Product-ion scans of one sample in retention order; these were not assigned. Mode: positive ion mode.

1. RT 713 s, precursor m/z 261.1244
big peaks (33-100%) | 175.057, 188.065, 261.125
mid-size peaks (8-33%) | 56.968, 98.856, 146.156, 147.063, 147.086, 190.086, 207.096, 216.097, 245.117, 246.122, 248.125

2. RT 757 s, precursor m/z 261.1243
big peaks (33-100%) | 103.929, 121.079, 134.060, 147.062, 158.084, 175.057, 184.068, 188.063, 261.121
mid-size peaks (8-33%) | 130.910, 146.055, 156.077, 167.789, 235.105

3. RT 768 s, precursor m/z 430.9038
big peaks (33-100%) | 158.959, 226.945
mid-size peaks (8-33%) | 159.966, 429.312
small peaks (0-8%) | 95.051, 114.990, 129.835, 158.939, 185.106, 280.824, 311.294, 365.950, 416.194, 429.276

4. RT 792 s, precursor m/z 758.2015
big peaks (33-100%) | 221.077, 239.086, 281.043, 282.043, 299.054, 300.053, 355.064, 359.020, 415.024, 429.073, 503.100, 504.093
mid-size peaks (8-33%) | 149.040, 356.061

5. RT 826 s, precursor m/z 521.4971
big peaks (33-100%) | 368.454, 424.473, 442.968, 451.481, 480.466, 480.972, 498.477, 507.492
mid-size peaks (8-33%) | 339.965, 386.990, 397.818, 452.000, 460.984, 461.462

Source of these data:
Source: Pseudomonas aeruginosa
Mass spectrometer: maXis
Method: maXis
Strain: clinical isolate
Extract: crude extract
Dataset: Pseudomonas aeruginosa clinic isolates crude extraction Dataset
Repository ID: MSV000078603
